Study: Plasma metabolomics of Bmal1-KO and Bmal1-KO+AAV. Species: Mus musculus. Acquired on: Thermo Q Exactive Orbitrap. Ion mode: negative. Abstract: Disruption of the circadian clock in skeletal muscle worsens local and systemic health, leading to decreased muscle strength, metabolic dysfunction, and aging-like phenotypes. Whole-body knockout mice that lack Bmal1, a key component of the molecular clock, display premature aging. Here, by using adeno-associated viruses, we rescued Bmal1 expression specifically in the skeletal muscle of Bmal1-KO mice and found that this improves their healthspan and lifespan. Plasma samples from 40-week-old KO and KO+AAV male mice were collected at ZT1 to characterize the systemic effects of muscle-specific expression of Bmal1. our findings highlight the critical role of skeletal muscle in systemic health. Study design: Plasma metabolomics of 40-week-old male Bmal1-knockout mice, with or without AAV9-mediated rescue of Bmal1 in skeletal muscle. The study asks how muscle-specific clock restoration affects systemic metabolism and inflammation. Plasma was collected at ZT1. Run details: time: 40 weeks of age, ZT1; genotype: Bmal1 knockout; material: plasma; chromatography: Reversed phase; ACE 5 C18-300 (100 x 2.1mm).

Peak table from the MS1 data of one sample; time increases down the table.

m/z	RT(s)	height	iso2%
317.114	539	1.2e5	-
181.087	540	2.1e5	-
291.090	540	1.7e5	-
902.452	542	1.8e5	17
306.995	542	1.2e5	11
116.050	542	2.4e5	-
188.035	543	3.6e5	-
279.123	543	1.5e5	-
549.161	544	1.6e5	7
299.065	544	3.6e5	-
201.113	544	2.0e5	-
216.124	544	4.5e5	-
290.010	545	1.9e5	-
271.191	545	1.2e5	-
189.113	545	1.3e5	-
209.082	545	9.2e4	-
160.040	546	8.0e5	-
175.097	546	3.3e5	-
304.080	546	2.7e5	-
135.045	546	1.2e5	-
321.005	546	3.0e5	5
252.010	546	1.6e5	-
289.165	546	1.3e5	-
179.035	547	7.5e5	-
247.022	547	1.1e5	-
266.139	547	2.3e5	-
273.044	548	1.9e5	8
115.076	548	1.2e5	-
184.098	548	2.0e5	-
119.050	548	2.3e5	-
385.186	548	1.0e5	-
233.043	548	9.2e4	-
165.055	549	7.1e5	-
194.046	549	1.1e5	-
245.139	550	1.8e5	-
171.102	550	1.8e5	-
247.155	550	1.3e5	-
212.002	550	5.9e5	5
189.113	550	2.3e5	-
242.943	551	1.5e5	-
151.040	551	1.1e5	-
185.082	551	1.9e5	-
186.113	551	1.0e5	-
843.400	552	3.1e5	12
197.082	552	1.9e5	-
234.974	552	3.2e5	8
281.114	553	5.1e5	-
265.119	553	1.9e5	-
241.039	553	1.0e5	-
196.098	553	9.1e4	-
238.054	554	1.0e5	-
295.082	554	9.5e4	-
203.129	554	3.6e5	-
435.153	554	1.6e5	-
318.095	554	1.4e5	-
291.090	554	1.2e5	-
342.056	555	3.5e5	-
413.171	555	2.2e5	-
336.040	555	1.2e5	-
162.092	555	9.8e4	-
74.024	555	9.8e4	-
264.040	555	2.0e5	32
248.989	555	1.2e5	-
157.087	556	4.8e5	-
202.051	557	4.1e5	-
215.002	557	6.5e5	5
176.071	557	3.1e5	-
373.186	557	1.7e5	-
199.097	559	2.0e5	-
235.102	559	1.4e5	-
181.087	559	1.3e5	-
232.994	560	3.0e5	8
447.093	560	1.9e5	5
234.096	560	1.6e5	-
172.040	560	3.0e5	-
231.077	560	1.5e5	-
146.061	560	9.8e4	-
174.056	561	6.7e5	-
445.077	561	2.6e5	-
189.113	561	1.2e5	-
188.035	561	1.8e5	-
335.125	561	1.1e5	-
203.129	562	2.3e5	-
324.000	562	3.5e5	8
232.022	562	2.1e5	-
193.050	563	7.8e5	-
336.142	563	4.2e5	3
248.112	563	1.5e5	-
313.080	563	2.4e5	-
566.260	563	9.2e4	-
121.065	563	3.1e5	-
595.202	563	2.2e5	9
113.024	563	2.2e5	-
175.025	563	1.8e5	-
617.184	563	1.0e5	-
433.072	563	2.3e5	-
355.056	563	1.1e5	34
87.008	564	3.7e5	-
75.008	564	1.6e5	-
319.130	564	2.0e5	-
90.027	564	1.1e5	-
252.135	564	1.7e5	-
173.118	564	1.2e5	-
387.166	564	1.2e5	-
237.040	565	1.4e5	-
125.097	565	1.0e5	-
277.066	565	1.6e5	-
262.025	566	1.7e5	30
316.080	566	1.4e5	-
431.122	566	1.4e5	-
409.140	566	1.0e5	-
289.044	566	1.0e5	-
174.002	566	9.9e4	-
347.124	566	3.4e5	3
340.041	566	2.8e5	-
275.104	566	4.7e5	3
224.999	566	1.0e5	-
267.091	567	1.1e5	-
113.989	567	1.2e5	-
355.972	567	9.7e4	12
383.171	568	2.8e5	-
514.284	568	6.8e5	8
159.102	569	2.6e5	-
145.087	569	6.9e5	-
254.101	569	1.2e5	-
146.938	570	3.8e5	-
190.928	570	3.5e5	7
160.842	570	1.8e5	-
162.839	570	1.7e5	-
231.931	570	1.0e5	-
165.055	570	2.3e5	-
79.956	571	2.4e5	-
143.071	571	1.1e5	-
258.981	571	2.3e5	-
363.017	571	1.3e5	-
336.997	572	5.8e5	6
79.956	572	4.8e5	-
87.008	572	3.4e5	-
330.980	572	1.9e5	-
403.052	572	1.4e5	-
448.110	572	1.4e5	-
286.000	572	1.9e5	-
313.036	572	2.6e5	-
619.147	572	9.5e4	-
485.106	572	3.5e5	-
337.038	572	1.2e5	-
299.005	573	2.3e5	-
197.082	573	1.2e5	-
227.129	573	1.0e5	-
428.078	574	2.0e5	-
956.484	574	3.1e5	16
409.140	574	1.7e5	-
431.122	574	9.9e4	-
340.041	574	2.3e5	-
334.025	574	9.8e4	-
262.025	574	1.5e5	32
334.133	574	9.4e4	-
275.095	575	4.4e5	5
263.128	575	2.4e5	-
254.101	575	1.6e5	-
185.118	575	9.5e4	-
200.093	576	2.5e5	-
365.033	576	1.6e5	-
245.139	576	1.1e5	-
612.330	576	8.4e5	-
183.102	576	9.5e4	-
237.124	577	6.5e5	3
157.012	577	4.8e5	-
178.051	577	2.0e5	-
245.093	577	6.5e5	2
319.122	577	2.3e5	-
173.082	578	1.5e5	-
214.145	578	2.4e5	-
243.077	579	2.4e5	-
169.087	579	9.2e4	-
273.170	580	2.9e5	-
261.113	581	1.8e5	-
271.155	581	1.4e5	-
227.092	582	1.6e5	-
395.243	582	9.9e4	-
186.113	582	7.0e5	-
275.096	582	2.7e5	4
189.113	582	2.5e5	-
182.988	582	1.1e5	-
160.040	582	2.4e5	-
236.096	582	9.1e4	-
157.087	583	2.2e5	-
512.268	583	3.8e5	8
155.108	584	1.0e5	-
371.080	584	2.1e5	-
203.032	584	1.7e5	-
185.118	584	1.7e5	-
173.118	584	1.4e5	-
263.005	585	2.4e5	19
335.171	585	1.2e5	-
189.017	585	2.4e5	-
221.080	586	1.4e5	-
266.139	586	1.3e5	-
243.123	586	9.6e4	-
337.038	587	1.8e5	-
266.101	588	2.7e5	-
237.113	588	9.9e4	-
273.170	588	3.0e5	-
473.145	589	2.0e5	5
498.289	590	1.1e5	9
512.268	591	1.5e5	8
179.071	591	9.6e4	-
229.017	592	6.5e5	5
272.096	592	1.0e5	-
171.103	592	3.6e5	-
224.999	592	9.2e4	-
190.928	593	4.3e5	-
146.938	593	4.3e5	-
379.002	593	1.7e5	39
180.899	593	9.3e4	-
343.025	593	3.9e5	5
457.018	593	2.5e5	-
266.101	593	2.2e5	-
213.023	593	1.7e5	-
406.021	593	1.5e5	-
227.090	593	8.2e5	-
229.144	593	1.6e5	-
665.076	593	1.4e5	15
433.057	593	1.3e5	-
295.078	593	1.2e5	-
207.069	594	2.5e5	17
273.170	595	5.8e5	2
155.071	595	1.1e5	-
223.095	596	1.8e5	-
259.097	597	2.9e5	-
242.140	597	1.2e5	-
286.166	597	1.2e5	-
269.176	597	2.8e5	-
909.463	598	1.4e5	-
257.176	598	2.2e5	-
301.202	598	1.1e5	-
279.090	599	1.3e5	5
251.129	599	1.4e5	-
303.145	600	7.0e5	2
229.144	600	3.3e5	-
786.912	601	1.9e5	-
288.091	601	1.1e5	-
185.118	601	2.2e5	-
245.012	601	1.9e5	5
223.095	602	2.4e5	-
275.005	602	1.6e5	9
303.127	602	4.8e5	4
113.989	602	1.3e5	-
225.113	603	2.0e5	-
736.388	603	2.1e5	-
174.056	603	1.8e5	-
187.134	603	3.0e5	-
180.973	604	3.8e5	-
248.960	604	2.8e5	-
685.864	604	1.8e5	-
129.976	604	1.1e5	-
341.124	604	1.1e5	-
231.160	605	1.8e5	-
234.077	605	1.3e5	-
498.289	605	3.0e5	7
316.947	605	1.3e5	-
533.020	605	1.1e5	14
229.061	605	2.9e5	-
185.082	605	1.2e5	-
393.228	606	3.5e5	4
213.113	606	2.6e5	-
151.040	606	1.1e5	-
349.002	607	2.1e5	4
158.978	607	4.5e5	-
230.056	607	1.2e5	-
226.027	608	3.4e5	-
253.063	608	1.7e5	-
290.143	608	1.4e5	-
373.150	608	1.2e5	-
347.124	608	8.1e5	-
332.116	608	1.1e5	-
227.129	609	1.0e5	-
271.007	609	2.1e5	-
373.128	609	1.8e5	-
373.075	609	1.5e5	-
277.024	609	7.8e5	-
155.107	609	4.2e5	-
199.008	609	2.6e5	34
199.097	609	2.6e5	-
469.126	609	2.3e5	-
321.062	609	1.2e5	-
208.030	609	1.1e5	-
301.061	610	1.8e5	-
90.027	610	1.2e5	-
239.092	610	1.1e5	-
255.159	610	2.1e5	-
512.144	610	1.4e5	-
747.264	610	1.2e5	-
422.175	610	2.6e5	-
203.129	610	9.9e4	-
206.351	610	2.1e5	-
205.736	611	2.3e5	-
98.995	611	1.2e5	-
92.007	611	1.2e5	-
107.049	611	8.3e5	-
316.095	611	5.4e5	35
138.028	611	2.0e5	-
291.083	611	1.2e5	-
131.035	611	9.9e4	-
886.335	611	8.4e5	13
599.200	611	6.2e5	17
880.318	611	1.2e5	-
326.124	611	2.0e5	-
651.214	611	1.6e5	-
365.097	612	2.5e5	-
586.234	612	1.6e5	-
213.113	612	3.2e5	-
228.160	612	1.6e5	-
376.106	612	1.3e5	-
364.162	612	1.2e5	-
645.196	612	1.0e5	-
153.019	612	9.6e4	-
364.080	612	1.9e5	-
206.354	612	1.5e5	-
340.074	612	1.0e5	-
410.076	612	3.1e5	-
338.077	613	2.7e5	-
215.009	613	1.6e5	-
253.107	613	1.3e5	-
394.098	613	1.2e5	-
416.093	613	6.5e5	-
201.149	613	4.7e5	-
171.102	613	1.7e5	-
440.132	613	9.7e4	-
347.243	613	1.2e5	-
229.144	613	5.1e5	-
301.063	613	4.1e5	-
304.081	613	2.3e5	-
199.008	613	1.0e5	-
484.080	613	1.0e5	-
253.063	614	2.4e5	-
277.024	614	4.5e5	-
337.156	614	1.8e5	-
387.117	614	9.5e4	-
209.037	614	8.5e5	-
226.027	614	3.1e5	-
241.106	614	4.4e5	-
290.143	614	1.5e5	-
268.116	614	2.1e5	-
146.938	616	5.1e5	-
190.928	616	5.1e5	-
201.023	616	1.2e5	-
180.899	616	1.2e5	-
211.134	617	5.6e5	-
233.121	617	1.4e5	-
158.978	618	4.5e5	-
198.113	618	2.1e5	-
253.050	618	7.7e5	2
257.139	618	9.4e4	-
277.111	619	3.8e5	4
143.035	620	9.7e4	-
213.113	620	2.2e5	-
255.160	620	1.4e5	-
249.022	621	5.1e5	5
275.005	621	9.5e4	-
308.005	622	6.4e5	8
239.092	622	3.4e5	-
186.980	622	1.8e5	-
329.160	623	1.2e5	-
243.160	623	9.4e4	-
383.171	624	1.6e5	-
187.097	624	1.0e5	-
281.176	625	1.3e5	-
227.090	626	2.2e5	-
242.943	626	1.6e5	-
198.113	626	1.4e5	-
251.096	627	3.9e5	4
203.129	628	1.7e5	-
169.087	628	1.4e5	-
319.116	629	3.6e5	-
138.020	629	1.5e5	-
387.103	629	1.2e5	-
336.106	629	1.1e5	-
326.106	630	2.2e5	-
185.118	630	2.7e5	-
403.270	630	1.4e5	-
331.249	630	1.3e5	-
186.056	631	4.4e5	-
255.160	631	1.4e5	-
299.005	632	1.1e5	9
187.134	632	1.9e5	-
200.129	632	7.2e5	-
342.174	632	1.1e5	-
222.113	633	1.6e5	-
367.139	634	1.3e5	-
257.176	634	1.2e5	-
201.113	635	1.5e5	-
225.113	635	1.4e5	-
244.155	636	2.4e5	-
339.977	636	2.2e5	13
271.155	636	1.5e5	-
263.059	636	2.6e5	4
237.111	637	1.9e5	-
145.051	637	1.3e5	-
222.113	639	3.3e5	-
